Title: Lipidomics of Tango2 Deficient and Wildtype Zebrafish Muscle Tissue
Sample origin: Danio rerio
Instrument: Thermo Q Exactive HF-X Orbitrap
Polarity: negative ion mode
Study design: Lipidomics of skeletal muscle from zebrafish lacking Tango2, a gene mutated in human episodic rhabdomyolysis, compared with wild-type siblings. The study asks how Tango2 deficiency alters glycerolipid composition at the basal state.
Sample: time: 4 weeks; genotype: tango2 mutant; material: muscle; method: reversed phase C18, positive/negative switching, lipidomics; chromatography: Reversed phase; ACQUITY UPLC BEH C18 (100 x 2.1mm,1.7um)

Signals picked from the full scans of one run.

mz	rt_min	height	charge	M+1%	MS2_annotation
788.5475	11.26	3.2e7	1	46
780.5571	11.26	2.8e7	1	53
1261.8184	11.26	7.7e6	1	79
764.5614	11.28	2.3e7	1	48	C44H80NO7P [M-H]-
700.5308	11.31	6.8e7	1	41	C39H76NO7P [M-H]-
726.5466	11.31	2.1e7	1	44	C41H78NO7P [M-H]-
798.5674	11.31	1.3e7	1	45
672.5625	11.31	6.6e6	1	33
900.6374	11.31	5.9e6	1	46
862.6111	11.33	1.8e7	1	50
844.5879	11.33	9.1e6	1	58
1235.8029	11.33	8.3e6	1	76
1151.7819	11.35	8.4e6	1	74
858.6257	11.37	4.5e7	1	53	PC 38:2, C46H88NO8P [M+HCOO]-
818.5714	11.37	4.1e7	1	53	PE 42:6, C47H82NO8P [M-H]-
798.6047	11.37	1.9e7	1	48	C45H86NO8P [M-H]-
794.5731	11.39	4.1e7	1	49
782.5730	11.39	2.4e7	1	46
804.6162	11.39	1.4e7	1	53
756.5576	11.39	1.0e7	1	47	PE 37:2, C42H80NO8P [M-H]-
744.5943	11.39	6.1e6	1	60
806.5944	11.41	1.3e8	1	46
746.5727	11.41	6.2e7	1	48
1594.2040	11.41	2.3e7	1	95
866.6304	11.41	6.9e6	1	54
1582.1826	11.41	6.1e6	1	91
832.6101	11.43	6.1e8	1	51
772.5885	11.43	2.9e8	1	46	C43H84NO8P [M-H]-
1620.2193	11.43	5.2e7	1	100
769.6252	11.43	2.5e7	1	51
829.6468	11.45	2.8e7	1	54	SM 40:2;O2, C45H89N2O6P [M+HCOO]-
802.6433	11.45	1.1e7	-	-
822.5797	11.45	6.8e6	1	52
860.6341	11.47	9.2e6	1	40
802.5777	11.47	7.2e6	-	-
838.6011	11.47	6.5e6	1	62
884.6417	11.49	1.2e7	1	52
1600.1947	11.49	8.1e6	1	105
1036.7040	11.49	7.5e6	1	66
812.5838	11.51	1.4e8	1	50
776.5625	11.51	9.0e7	1	51
855.6624	11.51	4.3e7	1	57	SM 42:3;O2, C47H91N2O6P [M+HCOO]-
795.6410	11.51	3.8e7	1	55
743.6097	11.51	3.4e7	1	40
803.6311	11.51	3.2e7	-	-	SM 38:1;O2, C43H87N2O6P [M+HCOO]-
564.5375	11.51	1.5e7	1	40
714.5465	11.53	2.7e7	1	47	C40H78NO7P [M-H]-
610.5432	11.53	1.7e7	1	44
892.6209	11.53	1.1e7	1	54
1062.7202	11.57	1.2e8	1	70	C63H101NO10P-
1002.6988	11.60	3.5e7	1	63
794.5729	11.60	1.7e7	1	51
718.5412	11.60	1.4e7	1	44	PE 34:0, C39H78NO8P [M-H]-
1762.2772	11.60	8.5e6	1	111
744.5573	11.62	3.4e8	1	46
820.6120	11.62	1.6e7	1	50	PC 35:0, C43H86NO8P [M+HCOO]-
1490.1203	11.62	9.5e6	1	85
760.5880	11.62	7.6e6	1	57	C42H84NO8P [M-H]-
812.5451	11.62	5.8e6	1	49
876.6257	11.64	1.4e7	1	48
867.6625	11.66	2.2e7	1	54
807.6408	11.66	1.7e7	1	48
783.6408	11.66	1.4e7	-	-
844.6663	11.66	9.5e6	1	25
1165.7980	11.66	8.3e6	1	69
910.6574	11.66	6.0e6	1	73
770.5732	11.68	2.6e7	1	50	C43H82NO8P [M-H]-
688.5901	11.68	6.5e6	1	44
802.5786	11.70	2.0e7	1	52
1117.7763	11.70	1.3e7	1	67
609.5592	11.72	2.0e7	1	39
841.6467	11.72	1.7e7	-	-	C47H90N2O8P-
818.6520	11.72	7.0e6	-	-
875.6885	11.72	5.8e6	1	64
778.5783	11.74	6.3e7	1	50	C45H81NO7P-
846.6269	11.74	2.9e7	1	48
781.6256	11.74	1.4e7	1	52
786.6044	11.74	1.3e7	1	52
843.6624	11.76	1.6e7	-	-	SM 41:2;O2, C46H91N2O6P [M+HCOO]-
932.6534	11.76	1.0e7	1	62
960.6731	11.78	1.1e7	1	64
804.5933	11.80	8.0e6	1	56
1309.8392	11.80	6.0e6	1	71
906.6372	11.82	4.6e7	1	57
842.6771	11.82	1.4e7	-	-
784.6373	11.82	1.4e7	1	47
780.5908	11.82	1.1e7	1	42
934.6574	11.82	8.9e6	1	57
820.5925	11.82	6.1e6	1	62
826.6002	11.82	5.9e6	1	62
796.5890	11.85	1.0e8	1	49	C45H84NO8P [M-H]-
817.6485	11.85	4.2e7	-	-
757.6252	11.85	4.1e7	-	-
916.6580	11.85	3.0e7	1	59
467.4479	11.85	6.0e6	1	36
818.6293	11.87	4.8e7	1	55
758.6118	11.87	2.1e7	1	58
816.6599	11.89	4.2e7	-	-
852.6371	11.89	8.8e6	1	62
862.6663	11.89	7.3e6	1	51
942.6744	11.89	6.6e6	1	68
890.6424	11.91	8.9e7	1	54
1263.8347	11.91	1.1e7	1	64
758.5733	11.93	1.3e7	1	44	PE 37:1, C42H82NO8P [M-H]-
675.6682	11.93	1.1e7	1	48
705.6788	11.95	6.1e6	1	58
728.5624	11.97	1.3e8	1	48
702.5467	11.97	1.9e7	1	43	C39H78NO7P [M-H]-
624.5956	11.99	7.4e6	1	44
920.6527	11.99	6.8e6	1	51
886.6570	12.02	2.5e7	1	55	PC 40:2, C48H92NO8P [M+HCOO]-
856.6943	12.02	1.2e7	-	-
826.6359	12.02	1.1e7	1	54
970.7233	12.02	9.6e6	1	58
754.5782	12.02	7.5e6	1	51
860.6418	12.04	5.8e7	1	53	C47H91NO10P-
800.6204	12.04	2.4e7	1	54
774.6044	12.04	1.1e7	1	50
855.6624	12.04	1.0e7	-	-	SM 42:3;O2, C47H91N2O6P [M+HCOO]-
795.6413	12.04	7.7e6	1	53
834.6262	12.06	2.5e7	1	49
1064.7360	12.06	2.1e7	1	76
1004.7143	12.06	6.0e6	1	63
830.6757	12.08	7.5e7	-	-
876.6805	12.08	1.4e7	1	52
866.6527	12.08	8.0e6	1	56
857.6782	12.10	1.9e8	1	54	SM 42:2;O2, C47H93N2O6P [M+HCOO]-
797.6567	12.10	1.8e8	1	52
824.6657	12.10	2.7e7	1	56
912.6732	12.10	1.7e7	1	59
944.7074	12.10	1.3e7	1	55
1670.3576	12.10	8.5e6	1	102
852.6523	12.10	7.3e6	1	53
870.6690	12.10	6.7e6	1	48
847.6492	12.10	5.8e6	-	-
664.5906	12.12	1.4e7	1	47
618.5850	12.12	1.2e7	1	45
780.5939	12.12	8.9e6	1	61
883.6930	12.12	7.0e6	1	65	SM 44:3;O2, C49H95N2O6P [M+HCOO]-
823.6738	12.12	5.7e6	-	-
1090.7512	12.14	6.3e6	1	63	C65H105NO10P-
831.6625	12.16	1.6e8	1	53
771.6410	12.16	1.5e8	1	49
799.6569	12.16	3.1e7	1	28
844.6519	12.16	1.3e7	1	50
716.5623	12.16	1.1e7	1	37	C40H80NO7P [M-H]-
1618.3268	12.16	7.0e6	1	88
742.5779	12.16	5.9e6	1	39
690.6069	12.18	2.5e7	1	44
638.5749	12.18	2.1e7	1	41
644.6006	12.18	1.9e7	1	47
592.5692	12.18	1.7e7	1	40
904.6572	12.18	1.2e7	1	50
798.6057	12.18	8.7e6	1	47
772.5896	12.23	2.5e7	1	52
808.6700	12.23	2.1e7	1	54
854.6760	12.23	1.5e7	1	52
654.6060	12.25	6.9e6	1	47	C40H81NO5 [M-H]-
871.6940	12.27	1.8e7	1	60
811.6725	12.27	1.6e7	-	-
960.6842	12.29	1.7e7	1	54
782.6544	12.31	2.0e7	1	49
828.6599	12.31	1.5e7	1	51
799.6730	12.31	9.0e6	-	-
859.6958	12.31	8.6e6	1	66
702.6070	12.31	8.2e6	1	46
818.6316	12.31	7.0e6	1	53
678.6063	12.31	6.3e6	1	45
812.6664	12.33	2.7e7	-	-
848.6426	12.33	1.3e7	1	50
869.6779	12.33	1.1e7	1	46
809.6566	12.33	1.0e7	1	50
874.6579	12.33	7.8e6	1	81	PC 39:1, C47H92NO8P [M+HCOO]-
934.6689	12.35	2.4e7	1	55
844.6914	12.38	7.1e7	-	-
944.6893	12.38	3.2e7	1	62
880.6676	12.38	1.5e7	1	58
890.6966	12.38	1.4e7	1	53
958.7245	12.38	9.0e6	1	60
664.6269	12.38	8.7e6	1	49
833.6782	12.40	8.5e6	1	51
773.6566	12.40	7.9e6	1	49
637.5908	12.40	7.7e6	-	-
962.6891	12.42	8.7e6	1	52
800.6680	12.42	8.2e6	1	52
918.6738	12.44	4.6e7	1	62
668.6219	12.44	2.0e7	1	44
813.6686	12.44	1.4e7	-	-
638.6134	12.44	8.1e6	1	43
845.6794	12.46	9.3e7	1	51
785.6567	12.46	8.6e7	1	50
652.5907	12.48	8.6e6	1	48
606.5850	12.48	7.4e6	1	44
756.5936	12.55	9.6e6	1	57
717.7148	12.55	7.4e6	1	56
678.6424	12.55	6.2e6	1	48
914.6885	12.57	5.7e7	1	55
854.6671	12.57	2.2e7	1	56
814.6803	12.57	7.6e6	1	50
782.6098	12.57	7.0e6	1	52	C45H86NO7P [M-H]-
796.6699	12.59	9.8e6	1	46
842.6753	12.59	7.4e6	1	51
828.6518	12.61	1.8e7	1	55
862.6577	12.61	1.7e7	1	47
652.6268	12.61	1.4e7	1	45
802.6361	12.61	6.6e6	1	59
698.6321	12.61	5.9e6	1	42	C42H84NO6-
858.7071	12.64	5.3e7	-	-
888.6726	12.64	4.4e7	1	54
894.6833	12.64	1.2e7	1	55
904.7119	12.64	1.1e7	1	58
940.7040	12.64	8.5e6	1	55
885.7092	12.66	3.0e7	1	56	SM 44:2;O2, C49H97N2O6P [M+HCOO]-
825.6883	12.66	2.3e7	-	-
972.7396	12.66	1.2e7	1	60
852.6979	12.66	8.4e6	1	57
932.6886	12.68	8.0e6	1	58
682.5940	12.70	8.9e6	1	50
692.6219	12.72	7.4e7	1	47
826.6807	12.72	6.6e7	1	52
646.6164	12.72	5.7e7	1	46	C42H80NO3-
682.6381	12.72	1.8e7	1	42
872.6853	12.72	1.6e7	1	57
799.6725	12.74	1.2e8	1	51
859.6941	12.74	1.1e8	1	56	SM 42:1;O2, C47H95N2O6P [M+HCOO]-
849.6652	12.74	5.8e6	1	54
666.6063	12.79	5.5e7	1	46
620.6005	12.79	4.3e7	1	42
800.6219	12.79	9.1e6	1	63
656.5775	12.79	8.1e6	1	44
836.7015	12.79	6.2e6	1	48
810.6857	12.85	3.2e7	1	50
856.6914	12.85	2.3e7	1	52
962.6998	12.85	1.3e7	1	57
846.6620	12.85	1.1e7	1	53
876.6732	12.87	8.7e6	1	50
840.6963	12.90	1.6e7	1	54
902.6889	12.90	9.1e6	1	66
872.7227	12.90	9.0e6	-	-
946.7050	12.92	2.1e7	1	58
873.7099	12.98	1.7e7	1	58	SM 43:1;O2, C48H97N2O6P [M+HCOO]-
696.6531	12.98	1.6e7	1	51
813.6885	12.98	1.5e7	1	53
666.6424	12.98	1.1e7	-	-
1441.9217	13.01	8.1e6	1	82
680.6218	13.05	2.7e7	1	46
634.6164	13.05	2.1e7	1	43	C41H81NO3 [M-H]-
942.7195	13.07	2.3e7	1	60	PC 44:2, C52H100NO8P [M+HCOO]-
882.6982	13.07	8.8e6	1	62
916.7040	13.14	5.6e7	1	58
856.6828	13.14	2.3e7	1	61
680.6575	13.14	1.4e7	1	44
890.6882	13.14	9.6e6	1	52	PC 40:0, C48H96NO8P [M+HCOO]-
726.6642	13.14	6.5e6	1	45
880.7277	13.16	9.4e6	1	61
913.7410	13.18	8.4e6	1	60	SM 46:2;O2, C51H101N2O6P [M+HCOO]-
853.7204	13.18	6.3e6	-	-
1467.9354	13.21	5.8e6	1	89
854.7123	13.23	1.9e7	1	56
887.7251	13.25	1.8e7	1	61
827.7043	13.25	1.6e7	1	55
720.6533	13.25	1.0e7	1	51
674.6476	13.25	8.1e6	1	44
694.6376	13.29	5.5e7	1	48
1443.9369	13.29	2.3e7	1	87
648.6319	13.32	3.9e7	1	49	C42H83NO3 [M-H]-
684.6086	13.32	8.1e6	1	47
1493.9521	13.34	1.4e7	1	98
838.7165	13.34	8.1e6	1	56
884.7224	13.34	6.1e6	1	53
930.7199	13.36	9.2e6	1	53
1470.9558	13.40	1.1e7	-	-
1519.9667	13.40	5.7e6	1	87
1469.9519	13.47	1.3e7	-	-
970.7510	13.54	8.4e6	1	59
1445.9525	13.56	3.7e7	1	94
944.7352	13.58	2.1e7	1	63
884.7135	13.58	8.6e6	1	60
1495.9677	13.61	2.1e7	1	89
1471.9672	13.61	2.1e7	1	86
1521.9817	13.63	6.3e6	1	90
882.7426	13.69	6.7e6	1	53
1421.9522	13.78	7.0e6	1	89
1447.9678	13.83	5.1e7	1	86
1473.9824	13.85	2.6e7	1	83
1497.9803	13.87	1.5e7	1	84
723.4801	13.92	8.1e6	2	88
736.4885	13.92	6.1e6	2	90
862.6868	13.98	9.8e6	1	55
1423.9679	14.07	7.5e6	1	75
1449.9831	14.14	4.6e7	1	91
724.9904	14.14	6.4e6	-	-
1501.0014	14.14	5.9e6	1	90
1475.9977	14.16	2.6e7	1	76
724.4882	14.23	6.9e6	-	-
1451.9979	14.45	2.9e7	1	79
1478.0126	14.45	1.6e7	1	80
1425.9830	14.45	6.4e6	1	81
1455.0172	14.78	5.7e6	1	43
